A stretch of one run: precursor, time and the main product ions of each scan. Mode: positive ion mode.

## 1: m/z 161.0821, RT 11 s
54.0347,9|67.0300,8|68.0502,25|69.0453,5|79.0297,9|92.0497,8|93.0452,54|95.0606,21|96.0448,11|108.0558,7|111.0561,6|119.0604,22|120.0557,71|121.0635,31|134.0713,12|161.0822,100

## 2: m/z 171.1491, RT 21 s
72.0449,84|89.0713,99|123.1586,15|171.1486,100

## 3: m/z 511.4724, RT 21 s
58.9560,71|91.8795,88|167.9760,100|223.1220,82|387.7303,99

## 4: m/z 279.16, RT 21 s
56.0092,10|91.8864,10|149.0230,100

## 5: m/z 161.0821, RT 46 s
54.0346,9|54.9438,4|68.0500,20|79.0296,8|92.0500,9|93.0450,60|95.0607,10|96.0448,25|107.0606,8|119.0606,12|120.0559,86|121.0636,32|134.0709,9|161.0823,100

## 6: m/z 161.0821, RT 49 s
54.0343,9|66.0341,3|67.0292,7|68.0498,30|69.0450,6|78.0340,3|79.0293,19|80.0371,5|80.0497,4|81.0699,4|92.0495,7|93.0447,53|93.0698,2|94.0400,5|94.0527,3|95.0603,13|96.0444,16|105.0697,15|107.0599,6|108.0554,5|111.0549,8|119.0602,16|119.0851,13|120.0553,79|121.0633,39|131.9733,3|133.0633,3|133.1009,6|134.0708,21|135.0661,3|136.0501,4|138.0656,5|138.9924,3|144.0545,3|161.0815,100

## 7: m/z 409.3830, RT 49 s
57.0705,6|67.0547,7|69.0704,22|81.0703,54|83.0860,10|93.0704,9|95.0858,100|97.1014,9|105.0704,7|107.0857,23|109.1013,57|111.1170,12|119.0858,11|121.1012,40|123.1168,33|133.1012,14|135.1167,26|137.1323,59|147.1163,13|149.1322,33|151.1482,6|161.1317,13|163.1478,15|175.1473,11|177.1630,10|189.1635,7|191.1799,10|203.1796,9|229.1948,6|231.2102,26|243.2108,6|257.2266,9|259.2419,8|271.2415,16|285.2575,6|409.3825,11

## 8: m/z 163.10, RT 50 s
54.0345,4|71.9407,3|72.9376,28|81.0451,3|84.9601,56|90.9480,10|102.9705,6|112.9668,5|113.9638,100|115.9429,2|122.0714,4|131.9741,26|133.9534,2|135.1044,3|163.0979,5

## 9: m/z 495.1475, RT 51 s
201.0369,100|202.0405,3|317.1000,13|495.1495,11

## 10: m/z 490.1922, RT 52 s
67.0550,16|69.0340,37|83.0499,17|85.0288,86|95.0494,83|97.0286,30|97.0651,19|105.0702,18|109.0652,25|111.0441,31|121.0651,14|123.0441,100|125.0597,58|127.0390,23|133.1013,14|135.0441,23|135.0805,19|137.0595,30|141.0547,27|142.0781,17|145.1009,49|151.0390,19|153.0543,44|155.0858,20|157.1012,23|159.0804,21|161.0954,22|173.0959,68|175.1120,15|183.0799,26|185.0952,25|187.0757,15|191.1068,15|201.0907,55|219.1019,16|229.0861,27

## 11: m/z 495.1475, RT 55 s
201.0369,100|202.0407,7|317.0994,14|495.1482,26

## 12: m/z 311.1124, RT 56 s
83.0496,36|95.0495,47|97.0651,34|105.0703,41|109.0651,57|111.0443,36|121.0648,34|123.0441,40|125.0598,48|127.0753,48|133.0648,54|133.1008,28|135.0803,48|137.0596,81|145.0649,28|145.1010,99|149.0598,33|153.0542,38|157.1012,40|159.0804,44|161.0597,56|161.0960,72|163.0753,68|173.0961,100|175.1114,43|179.0705,30|185.0959,38|189.0546,59|189.0909,43|191.1067,35|201.0909,94|203.1061,32|219.1013,46|229.0857,55|247.0967,45|275.0916,28

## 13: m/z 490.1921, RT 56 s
67.0549,21|69.0342,38|83.0497,23|85.0289,88|95.0495,100|97.0288,30|97.0651,24|107.0495,15|109.0650,22|111.0443,33|121.0652,17|123.0441,85|125.0597,53|127.0391,29|131.0855,18|135.0437,30|135.0805,21|137.0596,19|141.0543,28|142.0777,16|145.0493,17|145.1011,56|151.0390,17|153.0546,45|157.1014,29|159.0808,26|161.0593,17|173.0961,72|183.0810,20|185.0960,22|191.1063,15|201.0909,60|203.1067,16|219.1017,18|229.0856,21|247.0964,16

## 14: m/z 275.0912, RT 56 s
67.0548,17|69.0341,18|79.0547,16|95.0495,46|105.0701,20|107.0493,26|109.0649,17|111.0443,29|117.0699,13|121.0650,33|123.0442,51|131.0857,18|135.0441,56|137.0596,21|142.0776,19|145.0648,17|145.1011,59|147.0804,13|155.0854,38|157.1012,19|158.0726,16|159.0804,39|161.0597,47|173.0960,85|178.0623,16|183.0803,47|185.0962,23|187.0751,31|201.0909,100|211.0753,30|213.0908,14|215.0704,13|229.0858,69|247.0963,20|257.0805,20|275.0903,28

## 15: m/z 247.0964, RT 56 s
55.0549,9|67.0548,9|69.0341,10|83.0495,9|95.0495,20|105.0701,17|109.0650,19|111.0443,14|117.0701,11|119.0857,10|121.0649,12|123.0442,18|131.0856,22|142.0777,15|143.0856,10|145.0647,11|145.1011,70|147.0804,9|155.0855,28|157.1010,12|158.0726,15|159.0805,39|161.0960,12|173.0960,100|174.0994,9|175.1117,9|177.0909,19|183.0803,30|187.0753,19|191.1065,21|201.0909,96|202.0946,10|211.0752,10|219.1014,27|229.0858,30|247.0963,47

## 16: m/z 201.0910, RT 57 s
55.0186,4|69.0342,3|91.0545,5|105.0702,14|115.0542,3|117.0701,13|128.0619,2|129.0703,6|130.0779,11|131.0857,9|133.0647,2|133.1013,2|142.0777,9|143.0858,5|145.0649,9|145.1012,67|146.1048,5|153.0702,3|155.0855,31|156.0892,2|157.1010,3|158.0726,23|159.0804,13|161.0594,5|172.0876,2|173.0598,11|173.0961,77|174.0996,6|183.0803,19|184.0839,2|186.0674,5|201.0910,100

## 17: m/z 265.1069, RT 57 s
93.0702,18|105.0702,61|107.0858,47|111.0444,19|117.0701,16|119.0856,30|121.0650,25|121.1014,21|131.0858,25|133.0649,28|133.1014,29|135.0805,84|137.0962,29|142.0777,24|145.0646,16|145.1012,100|147.0800,17|147.1169,22|149.0599,20|149.0961,42|151.0754,34|155.0854,17|157.1011,27|158.0729,15|159.0804,29|161.0597,29|161.0962,26|163.1117,23|173.0961,96|175.1118,29|177.0907,17|179.0704,19|191.1069,33|201.0911,59|219.1016,39|229.0857,15

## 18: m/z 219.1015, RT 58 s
69.0341,12|93.0702,8|95.0495,10|105.0702,28|107.0857,10|111.0443,10|117.0700,13|119.0857,11|121.0650,10|121.1014,11|130.0780,9|131.0857,19|133.0649,7|133.1011,10|135.0803,8|137.0600,8|143.0861,7|145.0654,7|145.1011,92|146.1045,7|147.0804,10|147.1168,10|149.0962,14|155.0855,15|157.1010,10|158.0726,13|159.0805,27|160.0882,7|163.1119,16|173.0961,100|174.0996,12|175.1117,26|177.0906,10|191.1067,33|201.0908,46|219.1015,52

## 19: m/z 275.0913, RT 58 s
67.0548,18|69.0341,18|79.0547,20|83.0496,17|95.0495,55|105.0702,20|107.0494,31|109.0651,19|111.0443,33|121.0649,47|123.0442,46|131.0856,25|135.0440,63|137.0598,23|142.0776,20|145.0647,18|145.1011,62|155.0855,34|157.1012,18|158.0726,18|159.0804,42|161.0596,53|173.0961,83|174.0994,21|178.0623,19|183.0803,43|185.0962,22|187.0754,32|201.0909,100|202.0944,32|211.0752,29|229.0857,62|230.0894,26|247.0964,18|257.0806,15|275.0914,23

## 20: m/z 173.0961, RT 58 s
91.0546,4|105.0702,14|115.0541,1|117.0701,13|128.0620,1|129.0702,2|130.0778,12|131.0863,3|131.9299,1|133.0648,1|143.0853,3|144.0566,1|145.0649,9|145.1012,53|146.1042,3|153.0696,1|155.0854,11|158.0726,19|173.0961,100

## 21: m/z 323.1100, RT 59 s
65.0297,2|71.0618,2|121.0656,3|169.0675,2|185.0412,3|227.1957,2|240.8207,3|245.1724,2|254.9967,3|314.1310,2|323.1103,100

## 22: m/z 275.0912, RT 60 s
67.0549,22|69.0340,19|79.0549,23|95.0494,62|105.0701,22|107.0496,27|109.0650,25|111.0443,36|117.0700,15|121.0652,35|123.0442,58|129.0698,16|131.0857,24|135.0440,65|137.0600,23|142.0776,19|143.0855,16|145.0645,16|145.1010,73|147.0800,18|151.0389,18|155.0856,39|157.1008,24|158.0727,22|159.0806,45|161.0597,30|173.0961,100|183.0802,50|185.0964,26|187.0754,24|201.0910,92|211.0753,39|229.0859,87|247.0961,24|257.0808,20|275.0899,25

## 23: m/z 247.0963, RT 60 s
67.0548,10|69.0340,12|83.0497,10|91.0547,10|95.0495,22|105.0701,22|109.0651,20|111.0440,16|117.0702,11|119.0858,10|121.0651,12|123.0441,21|131.0854,22|142.0779,15|145.0648,14|145.1011,72|147.0796,11|155.0852,25|157.1011,18|159.0803,40|161.0962,14|168.9173,12|173.0960,100|174.0997,10|175.1119,10|177.0543,10|177.0906,16|183.0803,23|186.9279,15|187.0753,15|191.1066,22|201.0909,92|202.0946,11|219.1014,30|229.0862,27|247.0968,44

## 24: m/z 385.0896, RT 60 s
203.0527,100|205.0848,76|310.6669,71

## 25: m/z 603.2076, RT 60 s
69.0341,12|83.0496,20|93.0702,20|95.0494,50|105.0700,27|109.0650,12|111.0443,53|121.0644,36|123.0441,36|131.0858,19|133.0648,12|135.0439,25|137.0596,23|141.0546,18|142.0779,18|145.1011,52|149.0595,13|151.0390,23|153.0548,24|157.1010,41|159.0805,27|161.0597,24|163.0755,22|173.0961,100|175.1116,30|183.0806,30|185.0963,36|189.0905,21|191.1073,20|201.0907,74|203.1066,24|219.1014,32|229.0853,48|247.0959,40|275.0913,34|293.1019,22

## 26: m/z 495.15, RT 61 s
63.9117,24|201.0370,100|202.0397,3|317.0996,20|495.1486,12

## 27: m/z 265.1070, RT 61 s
93.0701,18|95.0495,16|105.0701,57|107.0859,41|111.0442,17|119.0857,25|121.0650,27|121.1011,17|131.0858,24|133.0647,27|133.1010,25|135.0804,63|137.0962,32|142.0780,23|142.9504,32|145.1011,100|147.0803,17|147.1170,20|149.0595,19|149.0960,36|151.0754,27|155.0853,18|157.1011,27|158.0729,18|159.0802,35|161.0597,20|161.0959,22|163.1116,21|173.0961,93|175.1117,24|177.0910,18|179.0699,19|191.1069,29|201.0907,57|219.1013,33|229.0855,17

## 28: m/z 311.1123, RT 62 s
83.0495,43|95.0496,60|105.0701,33|109.0649,43|111.0441,37|121.0649,34|123.0443,34|125.0599,36|133.1011,39|135.0804,30|137.0593,43|145.1012,82|147.0803,32|149.0594,39|153.0544,39|157.1014,48|159.0803,37|161.0597,32|161.0960,79|167.0705,27|173.0961,98|175.1119,52|177.0906,32|185.0968,48|187.0754,27|189.0906,44|191.1064,31|201.0910,100|203.1063,40|213.0911,26|219.1015,46|229.0854,60|231.1011,44|247.0958,42|275.0922,25|293.1023,36

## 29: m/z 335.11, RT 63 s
85.0290,1|137.0597,4|234.9897,1|260.0833,1|335.1100,100

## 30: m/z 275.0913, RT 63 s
67.0549,20|69.0340,21|79.0548,21|95.0495,79|105.0701,18|107.0494,25|109.0651,24|111.0442,34|117.0701,17|121.0650,21|123.0441,54|129.0701,18|131.0856,26|135.0441,63|137.0595,19|142.0776,27|145.0648,20|145.1012,78|147.0803,21|151.0388,17|151.9590,17|155.0853,46|157.1013,24|158.0725,24|159.0805,50|161.0598,26|173.0961,100|183.0805,57|185.0957,27|187.0753,28|201.0909,98|211.0755,37|229.0859,80|247.0966,28|257.0809,23|275.0900,21

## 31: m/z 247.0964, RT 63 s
69.0341,14|91.0546,11|95.0495,29|105.0702,21|109.0651,12|111.0441,12|114.0916,27|115.0950,20|117.0702,11|121.0649,12|123.0442,21|131.0858,21|137.0597,12|142.0778,19|145.0652,13|145.1010,79|155.0854,28|157.1011,17|158.0724,15|159.0803,34|161.0964,14|167.9541,19|168.9170,24|173.0960,100|177.0911,13|183.0800,24|185.0959,11|185.9643,30|186.9277,70|187.0754,20|191.1062,19|201.0908,93|219.1013,34|229.0858,29|229.1618,20|247.0964,49

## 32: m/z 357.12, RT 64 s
61.0112,2|151.0733,2|185.0420,44|195.0628,87|357.1156,100

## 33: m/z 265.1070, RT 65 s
95.0497,25|105.0703,58|107.0859,51|117.0696,22|119.0856,35|121.0647,27|121.1014,20|131.0853,35|133.0653,32|133.1013,31|135.0804,91|137.0962,27|142.0777,23|142.9502,85|145.0647,20|145.1012,100|147.0804,24|147.1169,20|149.0599,24|149.0961,38|151.0754,28|155.0852,20|157.1013,28|159.0800,39|161.0593,23|161.0960,29|163.1111,22|173.0960,95|175.1115,33|177.0912,19|179.0698,19|183.0801,19|186.9401,23|191.1069,31|201.0908,73|219.1021,42

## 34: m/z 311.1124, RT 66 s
83.0496,32|95.0496,59|105.0700,33|109.0651,42|111.0444,47|121.0650,29|123.0442,28|125.0600,47|133.0647,39|133.1012,30|135.0806,42|137.0600,39|145.1012,100|149.0962,32|153.0544,43|155.0853,26|157.1017,39|159.0806,36|161.0593,37|161.0962,55|163.0749,38|173.0960,85|175.0756,24|175.1108,40|185.0961,46|187.0754,28|189.0912,34|201.0910,70|203.1063,29|205.0858,25|217.0854,29|219.1020,43|229.0863,63|231.1013,35|247.0962,47|293.1019,27

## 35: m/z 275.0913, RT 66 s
61.0114,17|79.0547,20|95.0495,57|105.0702,19|105.9174,20|107.0493,24|111.0442,26|121.0650,21|123.0442,48|129.0698,16|131.0857,24|135.0440,59|137.0599,17|142.0781,23|143.0857,16|145.0647,20|145.1010,72|147.0799,19|151.9588,24|155.0854,46|157.1011,18|158.0723,17|159.0805,40|161.0598,21|173.0960,93|175.0757,16|183.0802,49|185.0958,28|187.0744,33|195.9490,16|201.0910,100|211.0755,29|229.0857,75|247.0972,28|257.0795,21|275.0885,29

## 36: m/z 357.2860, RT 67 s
69.0701,3|96.0811,13|113.1075,5|114.0915,91|115.0949,3|131.1179,32|209.1647,24|226.1911,9|227.1752,100|228.1788,7|244.2018,60|245.2055,4|322.2488,10|339.2755,13|340.2588,34|341.2628,5|357.2858,50

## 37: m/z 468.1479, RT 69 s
80.0239,2|98.9197,1|122.0577,8|139.0605,11|162.0280,2|166.0471,2|169.0476,2|184.0584,20|191.9535,2|226.0692,8|244.8857,1|256.0788,3|286.0913,2|312.1047,6|325.0883,2|328.1002,17|329.1041,2|407.0953,1|438.1388,3|450.1328,3|468.1471,100

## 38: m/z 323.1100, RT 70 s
61.0113,2|199.8900,2|228.9279,16|230.9072,5|245.9307,12|246.9388,19|263.9422,15|323.1094,100

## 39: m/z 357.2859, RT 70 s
69.0705,3|96.0810,14|113.1076,5|114.0915,94|115.0948,3|131.1179,33|209.1646,23|210.1481,2|226.1917,9|227.1752,100|228.1788,6|236.9903,4|244.2018,58|245.2048,3|322.2484,12|339.2749,12|340.2586,33|341.2618,4|357.2858,51

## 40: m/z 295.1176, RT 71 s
95.0495,28|97.0651,17|105.0700,20|109.0651,21|113.0599,100|121.0649,18|123.0443,19|133.0647,22|135.0803,37|137.0597,25|137.0960,19|145.0647,14|145.1011,21|147.1168,16|149.0596,14|149.0959,20|153.0907,15|157.1012,23|159.1166,32|161.0596,34|161.0959,22|163.0749,20|173.0958,17|175.1117,45|177.0546,15|185.0960,29|187.1116,21|189.0910,14|191.1067,18|203.1066,43|213.0908,14|219.1012,16|231.1015,31|234.9885,17|249.1121,16|295.1179,15

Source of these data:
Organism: Euphorbiaceae
Mass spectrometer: Q-Exactive Plus
Preparation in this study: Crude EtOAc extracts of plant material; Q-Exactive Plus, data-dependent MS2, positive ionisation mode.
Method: Q-Exactive Plus, ddMS2, positive mode
Material: plant crude extract
Extract: ethyl acetate
Setting: New Caledonia
Title: New Caledonian Euphorbiaceae part1
Tags: euphorbiaceae, new-caledonia
MassIVE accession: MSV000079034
